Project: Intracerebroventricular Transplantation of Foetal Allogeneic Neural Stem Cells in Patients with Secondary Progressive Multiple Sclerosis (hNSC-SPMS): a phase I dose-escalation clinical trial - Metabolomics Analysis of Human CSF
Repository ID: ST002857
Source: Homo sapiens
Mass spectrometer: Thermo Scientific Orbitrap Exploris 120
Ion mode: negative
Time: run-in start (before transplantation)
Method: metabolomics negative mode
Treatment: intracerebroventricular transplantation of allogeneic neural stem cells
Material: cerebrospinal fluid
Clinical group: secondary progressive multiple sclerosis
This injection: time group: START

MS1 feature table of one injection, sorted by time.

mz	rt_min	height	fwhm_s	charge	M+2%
114.9341	0.03	1.1e5	3	-	-
86.0248	0.05	9.6e4	4	-	-
115.0401	0.06	9.9e4	4	-	-
96.9697	0.08	9.7e4	5	-	-
114.9341	0.14	1.0e5	18	-	-
116.9725	0.15	1.1e5	4	-	-
134.0473	0.15	6.8e4	32	-	-
93.0207	0.17	8.5e4	8	-	-
93.0207	0.20	7.9e4	3	-	-
86.0248	0.21	9.3e4	8	-	-
94.9806	0.22	1.3e5	10	-	-
115.0401	0.23	1.0e5	24	-	-
93.0207	0.25	9.2e4	8	-	-
96.9697	0.27	1.0e5	27	-	-
114.9341	0.38	1.1e5	7	-	-
94.9807	0.39	1.2e5	15	-	-
68.0142	0.40	1.4e5	18	-	-
93.0207	0.40	9.5e4	4	-	-
112.9857	0.40	8.6e4	22	-	-
99.0200	0.40	6.7e4	17	-	-
87.0088	0.41	1.0e5	4	-	-
118.9269	0.46	6.3e4	20	-	-
68.0142	0.47	1.2e5	4	-	-
171.1027	0.48	9.7e4	29	-	-
114.9341	0.53	9.8e4	4	-	-
325.0654	0.55	1.3e5	2	1	-
627.2075	0.55	8.2e4	3	-	-
432.1261	0.55	8.0e4	3	1	-
244.9395	0.55	3.9e5	1	-	-
216.8538	0.55	2.3e5	2	-	-
200.9496	0.55	1.8e5	1	-	-
215.5593	0.55	1.3e5	4	-	-
155.0018	0.55	1.2e5	9	-	-
156.9598	0.55	9.7e4	1	-	-
217.8539	0.55	6.8e4	1	-	-
68.0142	0.56	1.6e5	7	-	-
403.0086	0.56	1.5e5	2	-	-
86.0248	0.56	1.0e5	23	-	-
121.0295	0.56	7.3e4	13	-	-
401.0508	0.56	2.9e5	3	1	-
118.9421	0.56	1.2e5	2	-	-
302.0518	0.56	1.0e5	4	-	-
286.0762	0.56	7.3e4	3	-	-
184.9548	0.56	1.2e6	2	1	4
196.8853	0.56	4.8e5	2	-	-
127.0013	0.56	2.3e5	2	-	-
289.0678	0.56	1.5e5	5	-	-
140.9649	0.56	1.2e5	2	-	-
294.9934	0.56	1.1e5	4	-	-
272.9344	0.56	8.8e4	2	-	-
405.0285	0.56	8.1e4	3	-	-
290.9451	0.57	8.1e5	2	1	-
185.9549	0.57	1.4e5	2	-	-
115.0513	0.57	1.2e5	16	-	-
168.9993	0.57	9.8e4	3	-	-
124.0404	0.57	6.9e4	23	-	-
182.9602	0.57	6.8e4	2	-	-
425.0028	0.57	6.5e4	3	-	-
256.9396	0.57	6.5e4	2	-	-
203.9474	0.57	3.6e5	3	1	-
438.9665	0.57	3.2e5	2	-	-
310.9692	0.57	3.1e5	3	1	-
87.0087	0.57	2.7e5	1	-	-
85.0295	0.57	2.4e5	3	-	-
293.9429	0.57	2.2e5	3	1	-
439.9636	0.57	1.2e5	2	-	-
329.9404	0.57	8.6e4	3	-	-
109.0408	0.57	7.5e4	7	-	-
178.9632	0.57	6.5e4	2	-	-
328.9426	0.58	3.0e5	2	1	36
213.0017	0.58	2.4e5	3	-	-
310.9533	0.58	1.8e5	3	1	32
116.9492	0.58	1.2e5	3	-	-
274.9722	0.58	1.2e5	2	-	-
250.9324	0.58	1.2e5	2	-	-
314.9269	0.58	9.4e4	2	-	-
460.9483	0.58	6.7e4	2	-	-
496.8814	0.58	6.6e4	2	-	-
197.8854	0.58	6.4e4	2	-	-
244.9979	0.58	6.2e4	2	-	-
202.9496	0.58	1.2e6	2	1	34
288.9875	0.58	9.3e5	3	-	-
344.9067	0.58	6.9e5	2	1	40
292.9449	0.58	5.4e5	2	1	41
98.9559	0.58	5.2e5	4	-	-
247.9372	0.58	3.2e5	2	-	-
273.0103	0.58	2.1e5	3	-	-
366.8887	0.58	1.8e5	2	-	-
345.9046	0.58	1.8e5	2	-	-
442.8743	0.58	1.8e5	2	-	-
326.9341	0.58	1.3e5	3	-	-
254.9493	0.58	1.3e5	3	-	-
440.9617	0.58	1.1e5	2	-	-
240.8958	0.58	9.6e4	2	-	-
160.9391	0.58	9.5e4	2	-	-
178.9507	0.58	8.6e4	2	-	-
368.8842	0.58	8.1e4	2	-	-
247.4381	0.58	8.0e4	2	-	-
158.9598	0.58	7.9e4	2	-	-
494.8862	0.58	6.8e4	1	-	-
464.8562	0.58	6.4e4	2	-	-
406.9923	0.59	1.2e5	2	-	-
196.9232	0.59	1.2e5	2	-	-
115.0401	0.59	1.2e5	4	-	-
536.9338	0.59	1.2e5	2	-	-
444.8698	0.59	9.6e4	1	-	-
461.1461	0.59	8.4e4	3	-	-
348.8145	0.59	6.8e4	1	-	-
118.9447	0.59	6.8e4	2	-	-
420.9937	0.59	6.7e4	2	-	-
424.9016	0.59	6.5e4	2	-	-
248.9786	0.59	2.1e5	2	-	-
98.9643	0.59	9.3e4	5	-	-
304.9411	0.59	6.7e4	2	-	-
237.0074	0.60	7.1e5	4	1	-
135.8948	0.60	5.3e5	2	-	-
216.9094	0.60	4.2e5	4	-	-
254.9817	0.60	4.2e5	4	-	-
285.9110	0.60	2.2e5	3	-	-
137.8919	0.60	2.1e5	2	-	-
242.0670	0.60	2.0e5	6	-	-
179.9029	0.60	1.9e5	2	-	-
192.9584	0.60	1.7e5	2	-	-
170.8837	0.60	1.1e5	4	-	-
176.9812	0.60	8.6e4	1	-	-
285.0729	0.60	6.4e5	5	-	-
202.0722	0.60	5.5e5	4	-	-
260.0776	0.60	5.2e5	5	1	-
435.0451	0.60	5.0e5	4	-	-
188.8565	0.60	3.7e5	2	-	-
264.9434	0.60	2.6e5	2	-	-
132.9002	0.60	2.5e5	2	-	-
293.0449	0.60	2.2e5	4	-	-
599.1942	0.60	2.1e5	5	-	-
133.0143	0.60	2.0e5	3	-	-
158.9391	0.60	1.6e5	2	-	-
145.0143	0.60	1.5e5	4	-	-
268.8510	0.60	1.5e5	1	-	-
217.0161	0.60	1.2e5	3	-	-
188.0564	0.60	1.2e5	3	-	-
189.8543	0.60	1.1e5	1	-	-
271.0573	0.60	1.1e5	2	-	-
302.0994	0.60	1.1e5	4	-	-
180.9024	0.60	1.1e5	4	-	-
97.9595	0.60	9.7e4	4	-	-
170.9113	0.60	8.8e4	2	-	-
330.8419	0.60	8.1e4	3	-	-
112.9373	0.60	7.4e4	2	-	-
354.8761	0.60	6.9e4	3	-	-
205.0353	0.60	4.8e5	3	-	-
154.9188	0.60	4.4e5	2	-	-
206.8605	0.60	3.1e5	2	-	-
558.1675	0.60	2.7e5	3	-	-
210.0286	0.60	1.7e5	3	-	-
259.0225	0.60	1.5e5	5	-	-
261.0728	0.60	1.1e5	4	-	-
161.0217	0.60	7.4e4	2	-	-
80.0016	0.60	7.3e4	5	-	-
209.0127	0.60	6.9e4	3	-	-
146.8667	0.61	6.7e5	1	-	-
85.0294	0.61	6.4e5	2	-	-
283.9140	0.61	6.1e5	3	-	-
178.9051	0.61	5.2e5	4	-	-
286.9088	0.61	4.3e5	4	-	-
132.9368	0.61	2.9e5	2	-	-
208.8574	0.61	2.4e5	2	-	-
264.9056	0.61	2.2e5	3	-	-
156.9158	0.61	1.7e5	2	-	-
189.0041	0.61	1.6e5	3	-	-
230.0670	0.61	1.6e5	4	-	-
220.9157	0.61	1.6e5	3	-	-
208.9859	0.61	1.5e5	2	-	-
154.9986	0.61	1.4e5	3	-	-
182.8976	0.61	1.2e5	3	-	-
266.9016	0.61	1.2e5	2	-	-
154.9062	0.61	9.7e4	2	-	-
266.9404	0.61	9.7e4	3	-	-
78.9591	0.61	9.0e4	3	-	-
87.0087	0.61	1.2e6	3	-	-
147.0299	0.61	6.6e5	4	-	-
209.0302	0.61	3.1e5	3	-	-
193.0352	0.61	3.1e5	3	-	-
146.0459	0.61	2.3e5	3	-	-
180.9005	0.61	1.8e5	4	-	-
647.1274	0.61	1.7e5	4	-	-
174.0409	0.61	1.6e5	3	-	-
128.0353	0.61	1.5e5	2	-	-
326.0649	0.61	1.4e5	2	-	-
288.7784	0.61	1.3e5	3	3	-
500.0901	0.61	1.3e5	4	-	-
355.0881	0.61	1.2e5	3	-	-
292.7122	0.61	1.1e5	1	-	-
344.0754	0.61	1.0e5	3	-	-
199.8050	0.61	9.6e4	3	-	-
152.9959	0.61	7.8e4	2	-	-
333.0594	0.62	3.7e5	3	-	-
481.6596	0.62	3.6e5	5	2	-
498.0926	0.62	3.0e5	4	-	-
88.9880	0.62	2.5e5	3	-	-
290.0882	0.62	2.1e5	3	-	-
